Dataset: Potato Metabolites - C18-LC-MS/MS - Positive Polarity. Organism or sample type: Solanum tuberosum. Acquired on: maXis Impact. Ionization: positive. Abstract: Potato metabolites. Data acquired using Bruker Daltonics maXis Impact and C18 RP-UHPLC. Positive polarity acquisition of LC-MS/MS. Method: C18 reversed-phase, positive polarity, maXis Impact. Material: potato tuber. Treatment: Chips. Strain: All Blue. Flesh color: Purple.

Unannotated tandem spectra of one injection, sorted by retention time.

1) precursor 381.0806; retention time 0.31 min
90.0571 (13), 99.0433 (14), 101.1040 (13), 106.0474 (13), 109.0711 (13), 130.0507 (14), 146.0760 (13), 153.0595 (12), 156.0987 (18), 170.0955 (16), 174.0729 (15), 193.0949 (16), 198.1217 (18), 199.1097 (21), 203.0534 (12), 205.1074 (14), 223.1057 (15), 242.1122 (17), 253.1219 (18), 278.1028 (19), 301.1391 (18), 325.1451 (20), 360.1904 (15), 362.1372 (34), 365.1851 (16), 379.1721 (38), 379.2170 (13), 381.0800 (100)

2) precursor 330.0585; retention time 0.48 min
134.0592 (28), 136.0394 (20), 136.0756 (22), 147.0537 (20), 148.0381 (28), 150.0543 (16), 160.0373 (30), 162.0551 (58), 166.0508 (19), 178.0478 (29), 179.0805 (58), 186.0522 (19), 190.0491 (35), 204.0663 (20), 205.0637 (17), 206.0451 (34), 208.0596 (41), 223.0696 (100), 225.0855 (19), 230.0468 (17), 233.0560 (27), 234.0385 (37), 250.0838 (23), 251.0659 (52), 258.0381 (18), 275.0667 (34), 276.0504 (25), 293.0739 (27)

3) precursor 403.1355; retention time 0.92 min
112.0863 (27), 114.0753 (20), 123.0551 (17), 127.0375 (39), 128.1035 (13), 129.0536 (17), 149.0703 (13), 151.0438 (14), 169.0589 (81), 170.0584 (18), 179.0407 (13), 181.0561 (20), 195.0776 (30), 211.0696 (15), 213.0892 (37), 215.1024 (22), 216.1491 (13), 229.1108 (14), 241.0829 (15), 259.0928 (100), 260.0938 (15), 277.0991 (15), 342.1525 (14), 383.1605 (19), 387.1610 (13), 387.1914 (14), 401.1625 (16), 401.1936 (30)

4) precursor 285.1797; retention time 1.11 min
121.0747 (100), 122.0576 (16), 133.0778 (21), 135.0920 (14), 137.0682 (15), 138.0146 (19), 147.0922 (27), 151.0839 (15), 152.0914 (14), 163.0875 (19), 175.0866 (17), 177.1043 (17), 180.0674 (16), 187.0845 (17), 191.0811 (18), 192.0668 (36), 193.0962 (23), 193.1320 (21), 209.0930 (15), 210.0765 (18), 211.1075 (28), 223.1070 (22), 228.0886 (18), 229.1132 (16), 249.1218 (25), 251.1443 (15), 283.1420 (17), 285.1763 (19)

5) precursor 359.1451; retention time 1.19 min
120.0807 (40), 150.0935 (44), 162.0876 (32), 164.0681 (60), 165.1020 (30), 176.0678 (28), 178.0489 (29), 181.1293 (27), 190.0832 (35), 194.1194 (31), 199.1418 (29), 208.0951 (31), 215.0995 (38), 216.0672 (30), 220.0573 (41), 233.0913 (37), 238.1058 (100), 249.1271 (28), 254.1020 (63), 254.1390 (40), 264.0890 (51), 282.0989 (68), 296.1118 (40), 297.1537 (61), 298.1343 (30), 306.0984 (70), 324.0984 (33), 357.1656 (88)

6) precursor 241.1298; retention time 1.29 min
97.0789 (30), 105.0728 (30), 106.0662 (39), 108.0440 (32), 108.0802 (66), 135.0936 (49), 136.0773 (73), 138.0886 (73), 148.0797 (34), 150.0628 (44), 150.1008 (33), 151.0858 (48), 153.1008 (48), 164.0796 (34), 167.1171 (34), 168.0733 (30), 176.0759 (30), 177.1356 (30), 178.0833 (30), 178.1027 (45), 181.0595 (35), 181.0963 (36), 182.0810 (100), 184.1060 (32), 193.0984 (30), 205.0979 (30), 209.1246 (51), 225.1584 (46)

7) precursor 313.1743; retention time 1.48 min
121.0731 (5), 135.0917 (6), 136.0980 (6), 149.1058 (5), 150.1137 (12), 151.0853 (7), 164.0961 (5), 165.0997 (6), 166.0833 (5), 166.1102 (8), 175.0878 (6), 177.1003 (11), 179.1169 (25), 180.1227 (13), 191.1166 (8), 193.0947 (22), 207.1478 (5), 209.1264 (16), 211.1087 (5), 221.1279 (6), 222.1371 (5), 227.1381 (18), 237.1238 (5), 239.0970 (6), 279.1295 (5), 297.1427 (12), 311.1600 (6), 313.1744 (100)

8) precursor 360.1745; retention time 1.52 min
109.0725 (42), 135.0920 (28), 137.1099 (31), 147.0875 (36), 175.0863 (64), 177.1035 (31), 187.0840 (29), 189.1021 (62), 201.1013 (29), 205.0960 (38), 213.1189 (69), 217.0916 (34), 219.1077 (31), 220.0595 (34), 225.1171 (30), 231.1139 (39), 235.1050 (36), 247.1119 (30), 253.1193 (48), 256.1225 (32), 261.1253 (33), 269.1858 (100), 273.1270 (45), 291.1307 (31), 309.1432 (30), 343.1489 (40), 345.1607 (29), 358.1683 (44)

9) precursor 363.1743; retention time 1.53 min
110.0632 (17), 135.0909 (20), 145.0738 (18), 147.0902 (31), 159.0882 (26), 163.0869 (26), 175.0844 (17), 176.0874 (20), 177.0987 (43), 179.0826 (17), 189.0988 (26), 201.1083 (30), 205.0976 (27), 207.1132 (25), 214.1284 (20), 219.1160 (23), 220.0986 (20), 227.1200 (24), 231.1142 (30), 235.1078 (30), 243.1082 (29), 261.1219 (26), 273.1216 (30), 284.1393 (19), 291.1283 (20), 345.1685 (50), 361.2076 (23), 363.1714 (100)

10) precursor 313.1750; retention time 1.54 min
96.0426 (18), 127.0363 (18), 148.1113 (19), 150.1135 (24), 151.0888 (20), 152.0719 (22), 162.0571 (21), 163.0849 (22), 165.1031 (32), 170.0860 (18), 177.1036 (18), 181.0971 (20), 183.1092 (18), 190.0845 (23), 192.0962 (32), 194.1151 (19), 209.1228 (30), 220.0955 (19), 221.1294 (19), 224.1417 (20), 227.1360 (35), 234.1213 (20), 254.1093 (22), 295.1682 (25), 296.1502 (20), 297.1544 (31), 311.1629 (53), 313.1758 (100)

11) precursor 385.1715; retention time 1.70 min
114.1026 (69), 124.0730 (26), 136.1105 (28), 148.1094 (38), 149.1192 (24), 150.1264 (44), 151.0808 (16), 162.1212 (17), 175.1246 (26), 176.1049 (19), 177.1181 (18), 178.1230 (82), 179.1257 (28), 191.1161 (17), 193.1282 (16), 195.1535 (30), 202.1268 (28), 203.1208 (19), 220.1456 (22), 225.0980 (18), 237.1720 (100), 239.1043 (16), 281.1608 (20), 297.2000 (17), 324.1613 (18), 325.1461 (34), 383.1834 (32), 385.1685 (54)

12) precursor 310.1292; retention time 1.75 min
121.0871 (56), 122.0594 (37), 124.0772 (39), 127.0397 (59), 132.0796 (36), 147.0936 (45), 149.0686 (63), 150.0532 (56), 150.0910 (43), 151.0862 (35), 160.0995 (45), 161.1015 (36), 162.0904 (100), 164.1047 (62), 174.0931 (59), 179.0893 (37), 192.0607 (36), 192.0974 (59), 194.0796 (35), 201.1009 (35), 215.1195 (45), 219.1129 (54), 221.0872 (43), 222.1241 (37), 234.1174 (37), 235.1082 (44), 251.1484 (58), 291.1389 (64)

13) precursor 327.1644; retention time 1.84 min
107.0518 (26), 114.1006 (55), 120.0795 (50), 122.0981 (37), 132.0776 (35), 134.0948 (50), 136.1107 (66), 147.0937 (28), 149.0692 (39), 149.1046 (24), 160.1084 (33), 162.0911 (42), 163.0867 (26), 164.1073 (88), 165.1119 (28), 175.0828 (25), 176.0867 (23), 176.1160 (29), 181.1387 (34), 186.0895 (26), 203.1213 (40), 206.1270 (36), 207.0722 (26), 223.1546 (100), 246.1114 (31), 264.1232 (40), 266.1555 (34), 283.1748 (31)

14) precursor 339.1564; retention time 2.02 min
81.0357 (22), 108.0442 (15), 111.0480 (17), 133.0777 (16), 144.0777 (15), 158.0808 (23), 175.0845 (30), 184.0726 (16), 189.1070 (18), 193.0965 (16), 205.0943 (15), 207.0659 (17), 217.0909 (21), 232.1004 (20), 235.1077 (18), 249.1158 (14), 253.1198 (16), 261.1220 (15), 262.1122 (15), 276.0859 (22), 291.1329 (14), 320.1389 (14), 321.1375 (18), 322.1413 (19), 323.1390 (16), 337.1444 (18), 337.1699 (18), 339.1534 (100)

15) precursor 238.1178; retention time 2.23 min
109.0551 (26), 111.0469 (40), 121.0738 (28), 130.0639 (21), 131.0693 (21), 133.0478 (24), 136.0932 (25), 143.0721 (47), 144.0784 (52), 145.0790 (22), 146.0822 (71), 149.1080 (32), 157.0509 (26), 158.0590 (32), 158.0821 (40), 159.0907 (35), 160.0940 (28), 162.0997 (29), 163.1201 (24), 172.0766 (92), 173.0772 (42), 178.0878 (20), 189.1003 (27), 193.1001 (23), 200.0689 (100), 201.0720 (40), 219.1160 (25), 238.1188 (32)

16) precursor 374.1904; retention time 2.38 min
173.1077 (36), 175.1223 (40), 189.0996 (34), 192.0637 (30), 203.1161 (26), 207.1122 (26), 215.1181 (40), 229.1314 (27), 233.1289 (29), 243.1091 (56), 247.1409 (39), 249.1247 (44), 257.0837 (28), 257.1266 (35), 261.1230 (37), 275.1389 (46), 276.1415 (30), 285.1156 (28), 286.1212 (33), 291.1325 (26), 293.1464 (26), 303.1381 (34), 321.1472 (47), 339.1551 (44), 356.1836 (47), 357.1667 (72), 358.1700 (29), 374.1870 (100)

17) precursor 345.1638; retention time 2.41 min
108.0635 (21), 131.0588 (17), 149.0698 (43), 151.0871 (16), 163.0831 (31), 164.0721 (18), 164.0995 (21), 167.0822 (21), 179.0746 (20), 191.0804 (33), 193.0952 (19), 209.0920 (46), 212.0988 (17), 218.1103 (18), 227.1009 (21), 249.1264 (34), 253.1119 (17), 257.1578 (15), 265.1115 (16), 267.1329 (47), 279.1407 (22), 291.1333 (22), 297.1386 (20), 309.1433 (30), 327.1536 (41), 328.1590 (18), 343.1851 (36), 345.1653 (100)

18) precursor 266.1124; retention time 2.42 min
95.0596 (62), 107.0595 (70), 108.0644 (54), 118.0617 (84), 133.0734 (96), 134.0665 (57), 135.0910 (70), 136.0724 (100), 137.0675 (61), 137.1050 (93), 138.0930 (52), 149.0707 (76), 149.1061 (95), 150.1156 (72), 161.0744 (55), 161.1086 (62), 163.0472 (51), 164.0762 (60), 165.0995 (57), 170.0864 (54), 175.0862 (53), 178.0814 (62), 182.1009 (62), 192.0582 (54), 201.1009 (65), 202.0885 (64), 220.1063 (63), 250.1320 (63)

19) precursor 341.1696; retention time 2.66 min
136.0382 (18), 138.0538 (18), 147.0921 (23), 160.0835 (23), 160.1015 (19), 164.0822 (15), 172.0781 (21), 174.1116 (18), 177.0610 (31), 180.0700 (19), 193.0964 (21), 198.1031 (19), 201.0959 (23), 211.1063 (18), 224.1021 (22), 225.1127 (20), 233.1346 (19), 237.1165 (27), 238.1253 (18), 243.1207 (16), 247.1056 (20), 251.1315 (16), 254.1219 (19), 266.0962 (18), 280.1307 (22), 306.1263 (16), 339.1596 (18), 341.1689 (100)

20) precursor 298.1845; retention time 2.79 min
120.0433 (6), 121.0792 (11), 122.0608 (7), 134.0950 (6), 135.0953 (10), 136.0717 (7), 138.0825 (6), 149.1074 (100), 150.1082 (15), 162.0588 (6), 172.1098 (6), 173.1028 (9), 175.1203 (7), 177.1020 (8), 178.0916 (9), 179.1162 (9), 196.1133 (7), 199.1264 (6), 203.1169 (9), 208.1563 (11), 209.1671 (7), 212.0984 (6), 221.1250 (17), 239.1369 (20), 240.1447 (6), 279.1306 (7), 281.1507 (16), 298.1855 (11)

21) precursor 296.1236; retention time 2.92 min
121.0748 (62), 127.0405 (25), 131.0614 (58), 133.0779 (68), 149.0699 (100), 150.0763 (28), 163.1210 (27), 167.0883 (48), 170.9742 (26), 174.1180 (27), 175.0858 (39), 179.0853 (26), 189.0642 (26), 192.1019 (29), 193.0961 (44), 193.1324 (32), 194.0901 (32), 194.1166 (39), 203.0932 (27), 207.1522 (28), 209.1251 (52), 214.0974 (40), 232.1069 (30), 234.0751 (33), 260.0979 (45), 261.1271 (26), 277.1548 (25), 279.1349 (76)

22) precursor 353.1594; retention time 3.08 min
96.0766 (9), 110.0839 (9), 164.1384 (11), 172.0757 (8), 179.0824 (100), 180.0978 (11), 191.0825 (13), 194.0896 (9), 200.0686 (9), 204.0712 (10), 205.0940 (19), 207.1043 (10), 221.1028 (11), 223.1108 (13), 230.0742 (8), 233.0937 (9), 249.0819 (9), 250.1185 (57), 263.1388 (9), 264.1463 (10), 265.1248 (11), 266.1360 (9), 270.1797 (9), 275.1235 (10), 278.0929 (9), 292.1445 (14), 294.1087 (9), 351.1504 (17)

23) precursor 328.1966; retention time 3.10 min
98.0327 (10), 134.0952 (15), 138.0529 (13), 149.0695 (15), 149.1089 (12), 150.0795 (12), 150.1162 (15), 151.1220 (13), 163.1224 (17), 164.0960 (19), 176.1386 (16), 178.1120 (48), 179.1184 (51), 180.1164 (15), 191.1180 (52), 192.1221 (11), 194.1216 (13), 198.1131 (10), 208.1043 (17), 213.1019 (11), 221.1335 (19), 233.1298 (11), 238.1640 (29), 251.1380 (41), 269.1491 (100), 270.1503 (17), 326.1856 (14), 328.1937 (41)

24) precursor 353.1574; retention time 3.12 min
86.0643 (15), 95.0465 (11), 126.0803 (13), 153.1063 (13), 163.0856 (19), 179.0816 (100), 182.9897 (11), 191.0791 (33), 193.1324 (16), 205.0979 (16), 219.1051 (12), 221.1069 (23), 221.1347 (12), 231.1142 (12), 233.0916 (18), 246.0824 (17), 249.0865 (14), 250.1190 (100), 258.0883 (12), 265.1116 (11), 277.0857 (15), 277.1256 (11), 292.1449 (11), 294.1039 (42), 314.1762 (11), 319.1930 (15), 337.1506 (13), 351.1400 (13)

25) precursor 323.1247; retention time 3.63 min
95.0475 (52), 106.0677 (24), 111.0455 (100), 134.0612 (24), 136.0773 (28), 172.0943 (26), 173.1035 (24), 178.0864 (33), 189.1059 (40), 191.0838 (47), 192.1319 (24), 193.1000 (29), 195.1128 (26), 201.1016 (41), 203.1192 (29), 204.1140 (35), 207.0753 (31), 215.1352 (28), 237.0880 (56), 237.1191 (30), 245.0900 (25), 262.1224 (32), 263.0973 (24), 276.1506 (26), 279.1372 (24), 303.1235 (24), 305.1489 (35), 321.1510 (43)

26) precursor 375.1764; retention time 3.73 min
121.0676 (31), 127.0390 (51), 135.0881 (25), 137.0674 (32), 161.1056 (36), 177.1022 (27), 180.1079 (31), 182.0806 (27), 205.1309 (26), 215.1145 (27), 229.1000 (38), 231.1080 (35), 234.1161 (25), 244.0942 (28), 245.1290 (25), 247.1372 (26), 261.1249 (30), 267.1317 (28), 275.1413 (29), 285.1259 (29), 291.1369 (26), 297.1602 (25), 303.1280 (27), 357.1602 (49), 373.1582 (34), 373.1740 (31), 373.1820 (58), 375.1772 (100)

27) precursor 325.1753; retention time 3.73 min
135.0924 (13), 197.1280 (17), 200.0843 (14), 202.0993 (15), 203.0940 (13), 209.1257 (14), 215.1036 (18), 215.1393 (22), 216.1092 (56), 217.1165 (56), 221.1102 (13), 227.1367 (62), 232.1095 (48), 233.1121 (70), 234.1179 (20), 244.1088 (37), 245.1114 (100), 246.1153 (13), 247.0695 (15), 259.1243 (29), 262.1189 (39), 263.1221 (93), 264.1205 (23), 275.1217 (14), 287.1216 (32), 305.1332 (23), 323.1581 (17), 325.1766 (22)

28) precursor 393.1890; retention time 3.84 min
122.0891 (21), 127.0404 (22), 151.0866 (22), 161.1026 (28), 162.0895 (25), 175.0912 (29), 177.1029 (31), 178.0873 (24), 187.0847 (22), 189.0688 (21), 191.0801 (23), 207.1143 (31), 225.0994 (20), 232.0776 (20), 247.1123 (23), 265.1203 (30), 272.0945 (40), 274.1058 (22), 288.1351 (30), 289.1215 (44), 300.0897 (31), 303.1382 (20), 331.1472 (22), 342.1013 (21), 375.1647 (39), 376.1591 (31), 391.1893 (33), 393.1891 (100)

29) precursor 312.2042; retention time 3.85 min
121.0753 (10), 133.0760 (9), 135.0918 (12), 147.0905 (15), 161.1062 (11), 162.1147 (18), 163.0862 (19), 163.1233 (78), 175.0865 (9), 175.1221 (25), 176.0925 (10), 177.1068 (10), 177.1385 (17), 189.1407 (23), 191.1175 (13), 205.1356 (15), 217.1350 (36), 218.1342 (14), 235.1460 (36), 237.1596 (10), 251.1402 (17), 253.1552 (100), 254.1566 (13), 260.1392 (22), 267.1693 (12), 278.1492 (11), 295.1820 (12), 312.2058 (18)

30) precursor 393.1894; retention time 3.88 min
130.0549 (16), 134.0602 (18), 146.0601 (23), 148.0765 (36), 149.0757 (15), 163.0885 (18), 174.0935 (20), 175.0855 (17), 189.1007 (15), 191.0820 (74), 205.1000 (20), 210.1120 (37), 215.1178 (17), 219.1143 (17), 228.1161 (16), 231.1150 (15), 243.1156 (22), 245.1298 (25), 261.1233 (20), 267.1403 (17), 288.1378 (70), 289.1214 (68), 331.1380 (62), 332.1499 (18), 334.1424 (20), 359.1342 (18), 374.1797 (16), 393.1898 (100)

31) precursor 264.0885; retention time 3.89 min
110.0769 (33), 121.0737 (39), 122.0627 (35), 124.1139 (39), 133.0777 (32), 135.0929 (58), 136.0782 (32), 145.0780 (33), 146.0630 (36), 147.0626 (54), 147.0891 (52), 159.0921 (33), 160.1000 (41), 161.0722 (47), 163.0473 (34), 172.0972 (34), 173.1111 (33), 174.1154 (78), 175.0908 (37), 177.0709 (41), 177.1024 (39), 179.1158 (38), 188.0921 (33), 189.1033 (36), 202.0878 (36), 203.0837 (39), 205.0973 (100), 218.0869 (34)

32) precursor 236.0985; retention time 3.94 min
94.0660 (38), 107.0597 (41), 109.0770 (54), 118.0669 (36), 132.0786 (48), 133.0752 (49), 134.0636 (42), 135.0936 (82), 136.0872 (36), 144.0785 (44), 146.0644 (37), 147.0905 (76), 148.0739 (37), 149.1078 (60), 151.1229 (100), 159.0909 (55), 160.0993 (38), 162.0890 (38), 171.0969 (52), 172.0741 (44), 174.1166 (53), 175.0891 (43), 176.0944 (37), 178.0867 (59), 182.0928 (60), 189.0997 (42), 190.0953 (64), 199.1200 (37)

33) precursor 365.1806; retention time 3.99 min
111.0446 (34), 114.0553 (30), 135.0947 (28), 142.0505 (42), 146.0663 (33), 151.0879 (27), 163.1239 (75), 165.1016 (27), 175.0863 (26), 175.1229 (26), 180.1031 (29), 205.1004 (26), 214.1004 (25), 217.0977 (29), 217.1362 (25), 218.1297 (36), 222.1303 (25), 233.0846 (27), 233.0957 (25), 233.1283 (32), 253.1545 (49), 258.1337 (27), 273.1197 (30), 274.1558 (30), 275.1438 (31), 320.1604 (28), 363.1645 (62), 365.1817 (100)

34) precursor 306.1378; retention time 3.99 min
134.0590 (59), 134.0966 (63), 136.0757 (76), 147.0927 (78), 159.0928 (76), 160.0782 (67), 161.0735 (59), 162.0548 (79), 175.0873 (84), 175.1219 (71), 176.1208 (65), 179.1140 (56), 187.1038 (55), 188.0894 (61), 189.1044 (64), 190.1160 (52), 205.1002 (65), 217.1010 (55), 219.0727 (100), 219.1156 (54), 229.1304 (55), 231.1116 (55), 249.1258 (66), 258.1337 (63), 259.1389 (65), 290.1089 (65), 304.1338 (57), 304.1662 (90)

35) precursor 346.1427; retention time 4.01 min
111.0448 (100), 123.0901 (31), 133.0765 (35), 146.0682 (85), 147.0799 (36), 151.0892 (31), 161.1095 (65), 172.0835 (52), 174.0932 (33), 176.0808 (42), 188.0756 (66), 200.0871 (32), 201.1027 (34), 213.0706 (39), 214.1099 (32), 215.1222 (52), 217.0942 (36), 219.1142 (38), 222.1100 (41), 233.1267 (33), 243.1203 (34), 254.1245 (32), 261.1232 (50), 286.1203 (42), 287.1516 (40), 312.1800 (34), 344.1665 (40), 346.1455 (60)

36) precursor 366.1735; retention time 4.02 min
83.0494 (8), 106.0640 (6), 108.0827 (6), 111.0451 (100), 112.0479 (11), 118.0680 (5), 136.0759 (47), 137.0774 (6), 160.0758 (10), 178.0885 (6), 196.0980 (27), 197.1021 (6), 200.1087 (7), 217.1046 (5), 222.1124 (10), 228.1038 (10), 245.1297 (5), 246.1148 (31), 247.1150 (9), 270.1214 (8), 287.1532 (9), 288.1281 (9), 291.1389 (5), 305.1622 (51), 306.1396 (14), 306.1611 (17), 335.1709 (5), 364.1818 (7)

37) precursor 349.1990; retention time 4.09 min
111.0455 (16), 118.0627 (12), 121.0784 (11), 124.0861 (14), 134.0959 (13), 149.1082 (11), 161.1078 (36), 162.1118 (11), 163.1231 (12), 175.1190 (13), 180.0660 (17), 200.1140 (12), 205.0946 (12), 217.0994 (12), 219.0779 (11), 220.1108 (25), 221.1292 (38), 244.1466 (18), 261.1263 (14), 287.1515 (43), 288.1477 (15), 290.1516 (100), 291.1552 (21), 332.1752 (13), 333.1451 (15), 333.1726 (11), 347.1695 (32), 349.1963 (38)

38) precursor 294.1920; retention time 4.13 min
132.0763 (22), 134.0942 (27), 135.0934 (34), 136.0786 (30), 145.0768 (44), 146.0840 (28), 147.0464 (46), 147.0918 (100), 161.1088 (50), 165.1034 (57), 166.0855 (30), 175.1268 (30), 176.1033 (22), 180.1106 (21), 187.0916 (26), 187.1258 (23), 189.1035 (31), 189.1406 (26), 191.0870 (26), 191.1170 (26), 192.1018 (43), 203.0787 (27), 215.1176 (26), 217.1335 (31), 235.1460 (35), 244.0923 (24), 292.1640 (23), 294.1939 (28)

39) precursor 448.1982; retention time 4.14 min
111.0560 (3), 132.0459 (4), 134.0591 (5), 202.0992 (3), 230.0935 (5), 259.1214 (100), 260.1234 (17), 284.1159 (30), 285.1204 (5), 301.1429 (14), 302.1290 (24), 303.1309 (5), 319.1526 (4), 406.1741 (28), 407.1766 (6), 448.1979 (37)

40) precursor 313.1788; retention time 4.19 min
94.0689 (10), 108.0696 (10), 123.0923 (10), 147.0913 (11), 149.1044 (19), 150.0910 (9), 160.0951 (9), 161.1030 (22), 175.0867 (11), 182.0804 (10), 184.0940 (10), 187.0884 (13), 189.1431 (11), 193.0979 (12), 199.1106 (18), 207.1105 (10), 213.1203 (13), 215.0805 (25), 223.1449 (9), 234.1252 (10), 241.1370 (10), 249.1324 (10), 249.1586 (16), 267.1729 (21), 271.1564 (10), 277.1732 (10), 311.1868 (12), 313.1760 (100)

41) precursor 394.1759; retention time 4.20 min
132.0813 (39), 148.0777 (17), 160.0763 (43), 161.0726 (16), 162.0903 (19), 163.0495 (17), 189.1021 (15), 192.0667 (19), 202.1009 (16), 203.0813 (16), 204.1089 (19), 205.0972 (32), 206.0930 (22), 244.1338 (15), 245.1307 (21), 288.1407 (18), 289.1172 (24), 293.0871 (16), 306.1414 (22), 307.1313 (16), 315.1336 (20), 332.1606 (15), 333.1514 (37), 334.1428 (33), 335.1270 (100), 336.1279 (19), 392.1890 (43), 394.1755 (77)

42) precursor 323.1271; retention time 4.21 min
111.0434 (62), 132.0791 (38), 146.0611 (38), 147.0908 (39), 149.0714 (50), 149.1086 (38), 159.0980 (38), 161.0750 (40), 162.0933 (40), 179.0803 (42), 195.1570 (51), 213.1633 (70), 215.0836 (41), 215.1197 (52), 219.0764 (47), 219.1166 (41), 220.0822 (71), 235.1077 (87), 235.1445 (38), 245.1284 (43), 246.1179 (41), 259.1007 (39), 261.1309 (39), 262.1309 (100), 263.1361 (62), 308.1106 (44), 321.1556 (71), 321.1820 (73)

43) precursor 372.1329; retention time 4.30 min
117.0353 (5), 135.0434 (12), 145.0287 (13), 163.0407 (100), 164.0447 (8), 237.0026 (3)

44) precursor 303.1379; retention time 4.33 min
123.0474 (7), 133.0753 (9), 161.1077 (11), 162.1171 (9), 186.1027 (7), 187.0862 (9), 195.0940 (100), 196.0940 (16), 199.0923 (8), 199.1196 (8), 200.1178 (8), 207.0957 (8), 208.0978 (11), 212.1198 (8), 215.1176 (8), 219.1123 (15), 225.1049 (9), 241.1064 (7), 242.1312 (9), 245.1337 (8), 256.1407 (8), 266.1322 (8), 267.1157 (8), 285.1242 (20), 288.1875 (7), 301.1579 (15), 301.2051 (8), 303.1350 (22)

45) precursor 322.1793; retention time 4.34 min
127.0368 (62), 145.0827 (49), 146.0965 (51), 147.0906 (100), 149.1070 (48), 162.0517 (52), 173.1060 (71), 174.0899 (73), 175.0873 (62), 175.1256 (50), 176.0763 (74), 177.1047 (63), 178.1051 (49), 187.0914 (66), 189.1019 (58), 193.0955 (54), 196.1331 (59), 201.1035 (66), 215.1144 (54), 217.1019 (87), 218.1055 (68), 221.1298 (52), 235.1125 (99), 235.1511 (50), 237.1293 (49), 245.1277 (49), 261.1289 (70), 320.1911 (77)

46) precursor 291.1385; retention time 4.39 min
117.0728 (42), 122.0632 (29), 145.0763 (61), 146.0841 (30), 159.0874 (27), 161.0721 (34), 162.1199 (31), 163.0867 (27), 163.1240 (49), 164.0738 (41), 174.0842 (41), 175.0896 (43), 189.1050 (35), 191.0920 (40), 199.0930 (31), 207.1156 (35), 216.1151 (28), 217.0955 (33), 217.1329 (43), 219.1192 (29), 228.1152 (32), 231.1163 (39), 232.0995 (83), 235.1127 (32), 235.1458 (100), 274.1201 (35), 275.1128 (27), 289.1640 (86)

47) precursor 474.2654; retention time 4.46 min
123.0439 (9), 124.0533 (6), 147.0447 (11), 148.1130 (4), 165.0571 (12), 169.0495 (3), 212.1221 (3), 221.0970 (3), 222.1154 (100), 223.1176 (20), 236.1301 (9), 261.1355 (3), 293.1031 (4), 293.1915 (4), 294.0999 (4), 310.2114 (4), 323.1314 (3), 327.1517 (3), 339.1761 (3), 342.1506 (5), 342.2091 (3), 345.1750 (3), 367.1751 (6), 395.1731 (4), 457.2316 (3), 458.2368 (4), 474.2652 (38)

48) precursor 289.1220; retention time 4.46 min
129.0762 (8), 144.0799 (6), 145.0774 (7), 149.1083 (7), 155.0767 (10), 156.0832 (16), 159.0953 (7), 167.0744 (9), 168.0826 (26), 169.0871 (7), 170.0977 (100), 171.1011 (19), 180.0824 (33), 181.0875 (13), 182.0986 (13), 186.0938 (6), 188.0776 (5), 198.0929 (12), 208.0785 (6), 210.0939 (16), 212.0706 (9), 215.1114 (6), 216.1041 (25), 217.1101 (7), 226.0882 (15), 227.0899 (7), 236.0748 (6), 272.0942 (6)

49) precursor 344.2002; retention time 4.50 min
106.0698 (14), 108.0466 (17), 120.0472 (14), 122.0629 (15), 133.0823 (16), 134.0941 (17), 137.1078 (13), 138.0558 (19), 147.0949 (15), 151.0848 (13), 162.0947 (13), 165.1047 (16), 167.0858 (16), 172.0847 (12), 197.1048 (18), 222.1160 (19), 227.0739 (20), 228.1440 (19), 229.1010 (16), 241.1047 (17), 242.1307 (14), 250.1107 (18), 258.1214 (14), 286.1060 (17), 298.1518 (13), 329.1586 (12), 342.1847 (14), 344.2009 (100)

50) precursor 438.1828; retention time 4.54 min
111.0456 (25), 146.0600 (25), 147.0458 (100), 147.0751 (21), 153.0990 (22), 177.1074 (20), 184.0745 (23), 192.1134 (23), 193.0985 (22), 209.0547 (24), 214.0832 (22), 217.0775 (25), 220.1064 (27), 250.1426 (27), 252.0907 (20), 255.1257 (24), 258.1514 (25), 260.0835 (25), 269.1166 (24), 277.1262 (25), 334.1500 (34), 337.1624 (26), 349.1676 (24), 376.1818 (24), 388.1585 (21), 402.1737 (24), 418.2133 (27), 436.2219 (42)

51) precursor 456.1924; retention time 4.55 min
83.0568 (7), 94.0697 (8), 119.0487 (9), 127.0386 (16), 145.0741 (7), 146.0819 (15), 147.0456 (100), 148.0469 (10), 175.0911 (7), 199.0982 (6), 206.0840 (6), 212.0966 (7), 213.0977 (8), 215.1123 (7), 218.0883 (7), 220.1021 (10), 227.0912 (10), 238.1297 (7), 239.0908 (7), 244.1035 (10), 275.1394 (8), 293.1046 (19), 294.1205 (8), 300.1345 (7), 339.1722 (7), 371.1897 (7), 438.1923 (7), 454.2332 (10)
